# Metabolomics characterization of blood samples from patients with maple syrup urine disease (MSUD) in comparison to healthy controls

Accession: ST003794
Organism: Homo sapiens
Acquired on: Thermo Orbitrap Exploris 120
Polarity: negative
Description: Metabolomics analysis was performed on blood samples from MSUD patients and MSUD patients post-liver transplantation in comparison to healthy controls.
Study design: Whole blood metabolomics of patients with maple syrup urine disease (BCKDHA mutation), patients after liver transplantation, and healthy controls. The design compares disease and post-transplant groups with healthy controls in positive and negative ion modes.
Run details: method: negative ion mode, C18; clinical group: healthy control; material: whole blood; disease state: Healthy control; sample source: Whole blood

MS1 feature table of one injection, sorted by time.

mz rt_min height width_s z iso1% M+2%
911.457 3.00 4.7e4 6 - - -
722.631 3.00 1.3e5 7 - - -
811.482 3.00 7.4e4 3 - - -
205.014 3.00 5.9e4 11 - - -
235.170 3.00 4.5e4 2 - - -
134.011 3.00 4.4e4 3 - - -
90.171 3.00 5.5e5 6 - - -
928.468 3.00 6.9e4 10 - - -
582.530 3.00 6.2e4 8 - - -
453.395 3.00 5.8e4 2 - - -
854.498 3.01 4.0e5 3 - - -
848.485 3.01 1.4e5 6 - - -
90.282 3.01 1.0e5 7 - - -
425.400 3.01 9.7e4 5 - - -
725.605 3.01 7.0e4 5 1 49 -
123.019 3.01 4.6e4 5 - - -
746.560 3.01 6.8e4 16 - - -
856.505 3.01 6.3e4 4 - - -
640.479 3.01 5.7e4 9 - - -
914.514 3.01 4.7e4 4 - - -
833.514 3.02 3.0e5 7 - - -
161.914 3.02 1.5e5 9 - - -
926.470 3.02 1.2e5 7 1 82 -
515.389 3.02 1.2e5 6 - - -
910.454 3.02 1.1e5 5 - - -
822.614 3.02 1.1e5 7 - - -
681.486 3.02 6.3e4 6 - - -
506.336 3.02 5.8e4 2 - - -
219.029 3.02 4.9e4 10 - - -
158.939 3.02 8.0e5 4 - - -
134.895 3.02 7.7e5 13 - - -
136.892 3.02 2.5e5 14 - - -
265.148 3.02 1.2e5 17 - - -
202.634 3.02 7.1e4 7 - - -
935.727 3.02 4.7e4 4 - - -
185.082 3.02 4.6e4 11 - - -
577.484 3.03 2.7e5 18 1 49 -
855.502 3.03 2.5e5 3 - - -
417.211 3.03 7.7e4 46 - - -
857.610 3.03 7.0e4 6 - - -
